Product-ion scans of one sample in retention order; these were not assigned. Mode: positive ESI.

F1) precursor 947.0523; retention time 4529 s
471.4858 = 63
481.2693 = 77
520.4861 = 99
577.8519 = 132
591.6223 = 87
593.6942 = 128
619.6573 = 63
622.9700 = 73
645.6403 = 169
647.7960 = 274
649.6386 = 68
662.7462 = 67
663.7783 = 83
673.8154 = 403
675.7777 = 298
723.3021 = 103
782.7137 = 225
785.2964 = 166
860.8880 = 66
873.5433 = 76
885.8841 = 117
887.9123 = 73
889.0992 = 63
912.0364 = 113
921.8480 = 64
929.1404 = 782
930.1341 = 1000
938.4652 = 129

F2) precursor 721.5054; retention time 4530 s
184.0509 = 647
185.1276 = 144
272.3100 = 250
282.2988 = 130
300.3369 = 671
301.3248 = 357
338.3774 = 107
357.3726 = 189
394.4630 = 118
404.2985 = 82
465.8386 = 98
507.4471 = 106
549.5763 = 83
580.8392 = 113
581.6437 = 97
590.7578 = 83
597.7063 = 119
608.6906 = 90
643.9652 = 87
661.4449 = 154
663.7129 = 115
678.6732 = 135
679.5480 = 118
685.8204 = 84
686.9078 = 115
702.7710 = 197
703.8129 = 1000
704.8226 = 237

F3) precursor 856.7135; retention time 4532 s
184.0172 = 1000
300.2697 = 23
502.7004 = 35
571.5994 = 26
572.7455 = 24
573.6864 = 42
574.6873 = 39
592.5963 = 48
599.7258 = 26
600.7112 = 64
618.6890 = 28
673.9303 = 38
728.0597 = 27
752.9000 = 25
771.8151 = 36
773.0173 = 25
780.7275 = 23
794.9533 = 35
797.0771 = 91
797.8568 = 114
801.0057 = 24
811.2119 = 76
818.3202 = 28
821.1558 = 31
826.1445 = 31
837.9089 = 50
838.9651 = 226
847.5203 = 33

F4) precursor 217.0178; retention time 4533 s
83.0236 = 35
114.0941 = 31
120.9526 = 82
133.0578 = 32
155.0594 = 315
156.1119 = 143
157.1360 = 1000
159.0624 = 206
161.1326 = 197
173.1704 = 672
174.1808 = 72
175.1296 = 34
199.1910 = 749
200.1935 = 81

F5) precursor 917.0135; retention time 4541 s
259.1570 = 90
318.2726 = 68
347.1837 = 64
356.3989 = 106
469.4726 = 92
470.5693 = 88
525.4041 = 83
564.6354 = 92
574.4191 = 161
592.8624 = 99
603.6191 = 108
605.7568 = 96
614.7012 = 70
617.7959 = 150
644.8553 = 80
659.7858 = 86
754.7028 = 135
759.8942 = 83
797.9905 = 97
810.2242 = 73
823.1121 = 65
832.5450 = 334
846.2294 = 67
854.5059 = 122
856.9121 = 136
858.6302 = 267
899.0561 = 1000
899.9965 = 805

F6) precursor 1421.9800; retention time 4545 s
349.3779 = 217
390.0068 = 751
472.4431 = 156
731.8197 = 189
737.6002 = 210
961.7452 = 277
994.6610 = 303
1080.0869 = 221
1176.1345 = 267
1201.2437 = 129
1202.4136 = 393
1290.0255 = 217
1302.2672 = 242
1324.2426 = 273
1347.4324 = 138
1358.5194 = 141
1361.6240 = 369
1362.7075 = 327
1363.6444 = 551
1376.2468 = 131
1377.4675 = 137
1382.2825 = 494
1385.4161 = 1000
1386.6230 = 210
1393.6284 = 195
1394.4288 = 262
1403.4403 = 470
1404.4974 = 352

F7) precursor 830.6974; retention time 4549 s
184.0199 = 1000
446.4611 = 20
538.4283 = 21
647.7448 = 38
690.0977 = 31
771.0315 = 32
771.7247 = 50
772.9973 = 20
811.9985 = 26
812.8865 = 169
813.9300 = 57

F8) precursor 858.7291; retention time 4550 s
184.0117 = 1000
184.9464 = 44
474.6557 = 28
486.3826 = 21
601.6077 = 21
675.9469 = 22
786.9506 = 22
797.8440 = 26
798.7965 = 39
799.7336 = 48
801.2773 = 39
840.1391 = 35
841.1207 = 147
842.0234 = 43

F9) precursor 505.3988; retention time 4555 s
179.1647 = 46
227.2680 = 28
230.0213 = 33
249.2586 = 43
283.1210 = 30
323.2250 = 53
357.2785 = 34
393.3723 = 30
411.1647 = 38
417.4125 = 69
429.5043 = 29
430.5212 = 26
431.4210 = 45
436.4356 = 30
443.4549 = 71
445.4306 = 155
446.3941 = 36
447.4725 = 60
448.6685 = 46
459.5459 = 75
464.5586 = 44
469.7217 = 93
474.5493 = 25
481.7747 = 44
486.8375 = 42
487.5172 = 1000
489.5934 = 59
496.9870 = 343

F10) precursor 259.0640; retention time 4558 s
90.1282 = 157
107.0962 = 89
108.9298 = 122
129.0103 = 130
133.1489 = 40
136.0975 = 58
139.1515 = 54
171.0949 = 152
173.1213 = 163
185.0497 = 39
199.1424 = 137
199.8668 = 144
201.0834 = 52
202.1765 = 32
209.2190 = 36
217.0689 = 365
218.0458 = 80
223.1715 = 45
231.2166 = 42
241.1562 = 1000
242.1857 = 290

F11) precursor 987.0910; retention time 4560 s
207.2247 = 67
465.4573 = 78
519.2730 = 69
577.4088 = 127
588.6439 = 70
603.6514 = 186
685.7892 = 152
687.6848 = 407
701.6537 = 111
713.8727 = 151
734.6859 = 68
755.6221 = 108
782.6133 = 187
793.7297 = 81
832.6423 = 71
901.6685 = 198
915.8438 = 81
927.0798 = 413
929.1061 = 150
941.0583 = 92
942.9114 = 91
945.1313 = 103
947.6785 = 106
952.0093 = 93
967.4866 = 91
969.0960 = 501
970.0692 = 1000
978.1446 = 104

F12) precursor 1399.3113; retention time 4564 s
463.5091 = 103
517.3390 = 156
561.7715 = 165
569.6165 = 108
601.6880 = 104
613.6197 = 229
691.6887 = 104
782.0602 = 123
788.0615 = 140
805.9388 = 174
821.8684 = 123
824.0590 = 102
960.1852 = 329
965.0994 = 160
972.9785 = 209
1141.8666 = 123
1144.0332 = 115
1147.1222 = 107
1257.9747 = 126
1286.3671 = 213
1338.5898 = 166
1339.6254 = 120
1340.3240 = 137
1341.4652 = 134
1359.9076 = 108
1380.5026 = 174
1382.3574 = 1000
1397.5730 = 114

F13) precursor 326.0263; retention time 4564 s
109.1007 = 23
152.0622 = 37
153.0696 = 144
171.0807 = 28
215.0253 = 71
222.9937 = 66
223.9781 = 81
224.9787 = 1000
228.0929 = 34
229.1005 = 56
233.0359 = 201
251.0470 = 104
266.0052 = 250
266.9891 = 753

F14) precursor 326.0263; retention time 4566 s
97.1180 = 55
125.1008 = 80
137.0232 = 44
139.1136 = 54
149.1024 = 45
183.1748 = 79
194.1180 = 47
206.1905 = 65
214.0922 = 45
221.1828 = 42
226.2309 = 90
227.2512 = 52
234.7591 = 65
238.2682 = 77
245.1861 = 42
251.1049 = 87
263.2823 = 75
266.0939 = 437
267.0728 = 94
268.3140 = 81
280.2893 = 103
281.2839 = 49
284.2212 = 330
291.2728 = 86
294.3658 = 52
307.2844 = 346
308.2435 = 1000
309.1899 = 593

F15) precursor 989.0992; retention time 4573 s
431.2444 = 105
510.8494 = 75
577.5802 = 366
592.4677 = 91
603.6422 = 121
605.7485 = 133
618.3458 = 78
661.8218 = 163
663.8679 = 62
687.9352 = 221
689.8244 = 1000
691.0757 = 125
715.9857 = 115
717.7864 = 142
751.7433 = 60
789.6856 = 67
823.6357 = 78
827.8824 = 85
891.2919 = 95
904.9702 = 74
916.8918 = 101
928.6518 = 92
946.8918 = 81
947.9100 = 59
953.8131 = 78
962.8334 = 65
971.0251 = 325
972.1230 = 452

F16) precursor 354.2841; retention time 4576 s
103.0076 = 1000
175.0557 = 567
296.3241 = 24
336.2882 = 224
337.2790 = 421

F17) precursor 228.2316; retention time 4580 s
58.0675 = 78
102.0815 = 49
111.1210 = 33
113.9752 = 116
126.0522 = 72
128.0913 = 742
129.0675 = 26
129.9994 = 73
140.1101 = 38
151.0159 = 43
168.0321 = 407
169.0513 = 27
170.1127 = 188
172.0421 = 37
182.1856 = 59
186.2310 = 39
192.2340 = 58
193.1247 = 109
202.1929 = 37
210.1331 = 1000
211.2328 = 317

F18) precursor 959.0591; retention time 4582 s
263.3070 = 78
520.6271 = 67
574.4489 = 120
575.5677 = 127
576.6154 = 192
603.8582 = 105
625.9677 = 104
631.7991 = 85
647.8564 = 73
659.8558 = 166
674.7701 = 83
712.6288 = 75
757.1007 = 218
769.9609 = 79
813.5466 = 69
846.0389 = 70
846.8832 = 113
874.0703 = 152
886.7951 = 77
889.7084 = 97
900.0872 = 130
900.9624 = 82
901.8045 = 166
912.2951 = 106
925.1190 = 103
940.1969 = 184
941.0128 = 808
942.1287 = 1000

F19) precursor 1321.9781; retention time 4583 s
553.6042 = 229
628.3666 = 124
712.0319 = 268
738.7513 = 168
847.7895 = 197
880.0433 = 146
909.9469 = 146
924.8975 = 163
975.8782 = 186
1039.0380 = 240
1062.3252 = 143
1090.3016 = 241
1174.1476 = 184
1193.5397 = 130
1201.7178 = 243
1211.3043 = 186
1216.3040 = 182
1236.8536 = 471
1247.1676 = 98
1248.0127 = 131
1260.5140 = 198
1264.9033 = 108
1278.1866 = 548
1284.5283 = 263
1286.3969 = 169
1292.6433 = 304
1303.5227 = 1000
1305.1409 = 194

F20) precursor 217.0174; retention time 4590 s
99.0812 = 38
109.0830 = 36
114.0162 = 104
128.9730 = 26
139.1393 = 24
155.1188 = 372
157.0893 = 867
157.9944 = 363
161.1751 = 44
173.1363 = 434
175.2206 = 187
183.0530 = 72
199.1498 = 1000

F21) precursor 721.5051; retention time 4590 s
119.0546 = 21
130.9327 = 22
143.0329 = 21
160.1412 = 21
165.9059 = 21
175.1330 = 23
184.0731 = 1000
185.0768 = 66
234.1819 = 23
383.1179 = 22
453.6819 = 23
536.8547 = 22
618.5212 = 24
678.2715 = 28

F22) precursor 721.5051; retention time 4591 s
184.0566 = 694
185.1897 = 100
420.1044 = 126
427.6776 = 73
434.4283 = 75
465.5576 = 108
469.5179 = 131
474.4273 = 92
478.5519 = 138
511.5474 = 117
541.6288 = 105
567.5842 = 75
578.8149 = 70
581.0051 = 91
590.5975 = 80
605.7292 = 71
632.6178 = 99
658.6846 = 127
660.6935 = 133
661.5600 = 413
663.6429 = 221
685.8085 = 98
686.9737 = 80
689.6834 = 73
701.2057 = 204
703.5609 = 1000
704.2598 = 90
705.0710 = 194

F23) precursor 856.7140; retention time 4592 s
183.9509 = 1000
342.3195 = 23
502.5458 = 24
523.6267 = 21
547.9576 = 26
573.6320 = 30
592.4915 = 54
599.6315 = 42
600.4878 = 69
618.3693 = 24
632.8517 = 22
673.8595 = 33
733.5239 = 22
736.2918 = 59
745.0053 = 39
767.8663 = 43
771.6182 = 60
793.6691 = 29
796.1866 = 62
796.7965 = 33
797.5493 = 59
798.8660 = 35
799.7451 = 28
812.3050 = 43
838.2707 = 26
838.9595 = 226
839.8880 = 72
847.1032 = 21

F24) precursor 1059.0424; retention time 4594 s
279.1780 = 120
423.6751 = 77
527.7614 = 92
698.5681 = 75
700.9385 = 82
726.6578 = 112
786.5302 = 78
804.0299 = 148
820.6866 = 89
821.8653 = 94
822.5533 = 103
847.0399 = 161
852.8981 = 151
870.7081 = 73
874.5326 = 79
923.9162 = 180
943.0267 = 84
970.0884 = 141
984.1252 = 89
998.1133 = 167
998.8018 = 93
999.7377 = 218
1014.5312 = 160
1016.0853 = 114
1018.3215 = 93
1029.5476 = 81
1041.1901 = 290
1042.2814 = 1000

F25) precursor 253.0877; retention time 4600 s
97.0965 = 24
123.1140 = 25
139.1426 = 41
151.0947 = 89
152.1235 = 24
153.1430 = 38
169.0334 = 78
178.2238 = 24
181.1672 = 34
189.2032 = 58
191.0232 = 34
192.9279 = 865
193.9934 = 82
195.0284 = 274
196.2416 = 86
197.1487 = 78
209.0179 = 44
211.0651 = 917
217.1495 = 167
235.1656 = 1000

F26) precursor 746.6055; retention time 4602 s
183.9889 = 1000
547.5958 = 21
605.6747 = 746
623.6944 = 23
662.6600 = 25
663.3200 = 21
686.6490 = 63
687.7567 = 23
703.5654 = 222
704.7307 = 40
711.6595 = 25
727.8253 = 32
728.8583 = 201
729.8646 = 50

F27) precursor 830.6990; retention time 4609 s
184.0609 = 1000
446.4324 = 33
533.7350 = 24
534.7774 = 23
539.6995 = 31
547.8337 = 33
562.7208 = 38
566.6107 = 26
574.7441 = 71
647.6427 = 23
668.6485 = 26
676.8167 = 31
689.7986 = 192
743.8662 = 22
770.6484 = 51
771.5742 = 72
772.8167 = 42
800.9852 = 25
810.0123 = 30
812.8052 = 143
813.6592 = 25

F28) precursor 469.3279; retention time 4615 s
167.1817 = 45
197.1828 = 43
217.2105 = 50
237.2157 = 55
239.2052 = 45
293.3100 = 74
296.2203 = 46
307.2444 = 46
311.2004 = 70
323.2030 = 92
329.2584 = 1000
337.2191 = 97
339.3564 = 76
341.4035 = 45
370.2102 = 70
395.3324 = 74
403.4425 = 57
407.3902 = 79
409.2655 = 362
410.3715 = 155
411.3668 = 241
423.3769 = 52
426.4438 = 74
433.4411 = 79
437.5085 = 59
450.8462 = 141
451.4714 = 896
452.4009 = 565

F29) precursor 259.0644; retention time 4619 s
121.0338 = 49
123.0389 = 124
141.1490 = 61
147.1218 = 34
155.1642 = 168
159.0363 = 76
161.0264 = 85
177.1830 = 162
185.1582 = 325
199.1739 = 411
201.0773 = 91
213.2192 = 94
227.1532 = 85
241.2752 = 1000
242.1766 = 537

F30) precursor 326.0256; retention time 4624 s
84.9546 = 46
114.0711 = 43
123.0781 = 123
124.0158 = 46
127.0814 = 23
137.1790 = 37
181.1122 = 34
183.1149 = 22
186.1802 = 27
194.2393 = 48
210.2288 = 23
220.1163 = 39
222.2034 = 22
227.1391 = 46
238.1422 = 44
240.0752 = 26
250.8678 = 22
266.0924 = 363
267.2466 = 162
269.3259 = 46
280.1418 = 105
283.0395 = 44
284.0049 = 27
290.2925 = 109
297.2063 = 21
307.3429 = 208
308.2556 = 1000
309.2744 = 377

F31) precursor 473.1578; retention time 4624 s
195.0360 = 613
196.9939 = 48
237.0832 = 421
250.9397 = 48
261.0468 = 52
290.6952 = 47
298.0576 = 49
312.9727 = 47
319.7003 = 52
361.1566 = 386
417.2181 = 1000
442.2746 = 45
462.5450 = 46
465.0935 = 46

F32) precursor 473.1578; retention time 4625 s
195.1145 = 69
205.1337 = 31
237.0742 = 866
283.1616 = 23
374.1863 = 22
388.1646 = 27
412.3309 = 48
413.2932 = 69
414.4400 = 28
415.3215 = 86
417.2524 = 1000
426.3214 = 21
454.4162 = 48
455.4518 = 203
456.2691 = 85
465.2439 = 40

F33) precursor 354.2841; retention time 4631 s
102.9940 = 1000
175.0496 = 601
266.1878 = 32
294.1072 = 26
318.2579 = 35
319.2015 = 31
322.2989 = 21
336.2065 = 280
337.2423 = 354

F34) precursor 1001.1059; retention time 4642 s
295.0628 = 153
365.3283 = 130
367.4081 = 140
372.4367 = 139
545.9338 = 186
595.4101 = 174
632.8469 = 160
661.8455 = 237
670.6740 = 141
712.9092 = 219
718.6495 = 144
774.9243 = 141
826.3275 = 182
896.6838 = 225
899.0216 = 157
916.9191 = 131
940.9249 = 432
942.9366 = 269
953.0584 = 223
955.0504 = 214
960.9532 = 159
964.4476 = 341
965.4391 = 329
966.3111 = 213
967.1875 = 366
967.9490 = 168
983.1113 = 1000
984.2523 = 535

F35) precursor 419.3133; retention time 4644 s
85.0619 = 186
99.0182 = 37
113.0811 = 59
123.0757 = 53
127.0030 = 542
149.0562 = 129
167.1233 = 123
233.2009 = 35
249.2435 = 33
261.0704 = 68
262.1668 = 32
275.0876 = 1000
278.9715 = 44
289.1736 = 55
293.1889 = 265
317.2321 = 37
335.3552 = 40
336.2463 = 34
347.2850 = 38
349.3209 = 46
359.2888 = 205
360.2916 = 32
361.3286 = 104
363.3311 = 69
375.3740 = 94
383.3671 = 59
401.2896 = 817
402.4216 = 94

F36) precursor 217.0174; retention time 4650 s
109.1098 = 32
111.0012 = 33
129.0135 = 64
133.0859 = 51
145.0376 = 37
155.0594 = 307
157.0385 = 1000
157.9875 = 187
163.1187 = 34
173.1577 = 184
182.1644 = 85
185.1421 = 61
189.1166 = 41
198.1989 = 55
199.1658 = 130

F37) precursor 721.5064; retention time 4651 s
184.0119 = 1000
479.4595 = 84
497.5801 = 88
526.9188 = 116
533.5513 = 80
537.6281 = 141
551.5480 = 128
563.9093 = 165
566.7375 = 380
567.8436 = 168
576.8510 = 208
580.4352 = 217
589.1570 = 117
590.7825 = 119
591.9256 = 111
597.7039 = 135
632.8154 = 163
658.3951 = 131
661.6320 = 519
662.6572 = 239
663.5719 = 104
664.6564 = 211
675.7814 = 96
679.6587 = 130
691.6345 = 89
702.8120 = 363
703.8041 = 615
704.5885 = 139

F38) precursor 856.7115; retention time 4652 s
183.9696 = 1000
184.8721 = 23
517.3221 = 20
571.5261 = 35
573.2544 = 42
574.3094 = 90
587.5807 = 27
592.5810 = 43
599.5899 = 82
600.5604 = 53
601.5604 = 27
603.4197 = 30
685.9735 = 26
686.6724 = 31
771.6457 = 39
772.5344 = 25
796.6625 = 82
797.8190 = 227
798.8754 = 66
813.3744 = 50
838.1052 = 121
838.9150 = 217
840.0665 = 38

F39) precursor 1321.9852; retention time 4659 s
536.6839 = 192
710.8807 = 257
865.7883 = 251
973.0388 = 188
1023.0762 = 220
1037.4573 = 191
1046.9780 = 268
1049.1957 = 222
1061.9729 = 146
1095.2102 = 230
1118.1700 = 183
1120.1255 = 137
1152.1532 = 118
1171.1978 = 227
1178.3773 = 216
1217.2003 = 117
1234.3431 = 179
1251.4771 = 435
1261.3029 = 197
1262.3585 = 455
1266.2369 = 228
1272.9615 = 112
1276.5840 = 411
1281.3745 = 304
1286.2396 = 177
1289.8116 = 220
1296.1759 = 132
1304.0905 = 1000

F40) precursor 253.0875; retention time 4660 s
59.0790 = 69
95.0643 = 23
109.0743 = 67
113.0797 = 45
123.1190 = 69
127.0281 = 34
138.0675 = 92
143.0632 = 20
150.8429 = 26
153.0517 = 33
169.0207 = 150
178.2149 = 51
179.1098 = 58
181.0581 = 33
183.1915 = 24
192.9835 = 1000
193.8994 = 25
195.1093 = 105
197.2211 = 86
207.2186 = 120
211.0163 = 936
212.0722 = 20
217.2164 = 175
235.1976 = 995
236.1519 = 79

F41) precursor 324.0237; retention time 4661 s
102.0766 = 39
123.1460 = 38
137.1057 = 95
141.1433 = 45
151.1037 = 82
165.1785 = 46
169.0643 = 61
194.1828 = 80
207.2572 = 56
211.1985 = 38
220.2002 = 34
239.1027 = 59
246.2232 = 37
251.2632 = 39
252.1015 = 41
260.2150 = 70
261.1415 = 122
264.0868 = 142
265.1655 = 131
266.3085 = 142
277.1982 = 75
278.2929 = 114
282.3392 = 41
288.1600 = 75
289.2190 = 108
295.9211 = 53
306.2924 = 1000
307.2906 = 286

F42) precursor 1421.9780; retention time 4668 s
553.9784 = 280
667.1954 = 284
683.5951 = 161
897.4292 = 178
964.6000 = 150
1016.0903 = 312
1033.8159 = 237
1064.7531 = 304
1138.1088 = 498
1153.6123 = 497
1165.1934 = 273
1166.0981 = 296
1228.8983 = 361
1266.6093 = 296
1276.4700 = 339
1292.3014 = 335
1339.6947 = 169
1347.4243 = 508
1362.6187 = 249
1363.6294 = 494
1376.7150 = 472
1378.5028 = 338
1385.7504 = 498
1387.6887 = 516
1389.6635 = 239
1393.5629 = 174
1403.5852 = 1000
1404.2987 = 243

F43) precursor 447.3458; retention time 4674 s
85.0373 = 221
99.0011 = 173
141.0152 = 795
148.9339 = 92
289.0635 = 1000
307.1647 = 353
429.3186 = 38

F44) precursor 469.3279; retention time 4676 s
272.2516 = 40
281.2433 = 40
293.0140 = 45
295.1903 = 47
299.1780 = 51
329.1439 = 1000
330.3137 = 137
337.2556 = 37
339.1870 = 67
343.2859 = 39
357.9673 = 45
359.0715 = 52
381.2399 = 63
387.2656 = 90
391.1801 = 45
395.2805 = 88
399.3519 = 65
404.4338 = 50
409.3588 = 336
410.3037 = 112
411.3886 = 177
427.1846 = 89
433.3461 = 47
434.3678 = 64
437.4759 = 73
450.4642 = 87
451.4288 = 593
452.4633 = 216

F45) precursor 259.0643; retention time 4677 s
108.0317 = 69
129.1305 = 163
131.9301 = 122
135.0493 = 120
137.1247 = 60
144.0618 = 47
147.0660 = 67
157.0762 = 84
163.0471 = 61
171.0255 = 28
174.0593 = 54
177.0611 = 90
188.9307 = 54
199.1889 = 273
201.1646 = 34
215.1194 = 141
217.1620 = 382
224.1114 = 40
241.1914 = 1000
242.1873 = 143

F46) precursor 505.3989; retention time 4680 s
123.0496 = 55
162.2123 = 51
179.1243 = 65
279.2299 = 45
317.2774 = 151
331.3065 = 67
335.3174 = 43
371.2014 = 49
375.4230 = 90
423.0717 = 129
427.4565 = 53
429.3490 = 99
439.7602 = 65
443.4263 = 190
445.5336 = 130
447.2805 = 435
459.5351 = 53
460.4422 = 127
461.4356 = 59
462.4822 = 53
463.4961 = 93
470.0093 = 57
477.4056 = 108
486.7816 = 96
487.5752 = 1000
488.4310 = 280
489.2148 = 101
497.0629 = 384

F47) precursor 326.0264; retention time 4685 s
222.9944 = 31
223.9780 = 33
224.9787 = 351
233.0375 = 28
248.9733 = 21
266.0051 = 437
266.9892 = 1000

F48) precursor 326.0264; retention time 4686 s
81.0806 = 61
152.9621 = 84
172.0421 = 58
176.0870 = 56
192.9425 = 82
195.0839 = 66
196.1433 = 49
200.0889 = 55
207.1291 = 64
240.1597 = 127
244.0247 = 47
252.0014 = 76
253.2105 = 61
254.2591 = 80
256.0840 = 53
262.0631 = 60
263.2823 = 78
266.0299 = 624
267.1790 = 316
268.1544 = 118
279.2572 = 111
280.1943 = 154
284.1994 = 195
290.2455 = 119
291.2295 = 69
307.3372 = 308
308.1536 = 1000
309.1349 = 369

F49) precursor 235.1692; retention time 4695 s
95.0852 = 11
108.9263 = 32
109.1006 = 6
114.9522 = 117
116.9679 = 26
121.1006 = 8
128.9678 = 23
130.9834 = 24
132.9628 = 148
147.1175 = 9
156.9992 = 147
161.0979 = 7
175.0111 = 8
175.1213 = 13
177.0908 = 7
179.1065 = 221
189.1253 = 7
189.1639 = 10
193.0204 = 295
193.1237 = 8
217.1555 = 8
217.1941 = 12
235.1688 = 1000

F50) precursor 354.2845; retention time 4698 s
102.9623 = 1000
124.0879 = 20
175.0374 = 532
294.2651 = 22
336.3261 = 185
337.3413 = 366

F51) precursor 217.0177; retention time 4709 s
59.0625 = 34
111.0220 = 54
114.9642 = 102
128.9665 = 171
131.0940 = 60
133.1411 = 45
147.1165 = 71
155.0110 = 603
157.0799 = 1000
157.9727 = 200
159.0894 = 45
173.0700 = 177
173.8654 = 30
175.1881 = 43
189.1082 = 48
199.1124 = 443

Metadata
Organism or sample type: Homo sapiens
Instrument: LTQ Orbitrap Velos
Run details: method: lipidomics, positive mode; treatment: MERS-CoV delta35 mutant infection; time: 7 hours; material: Calu-3 2B4 cells
Study: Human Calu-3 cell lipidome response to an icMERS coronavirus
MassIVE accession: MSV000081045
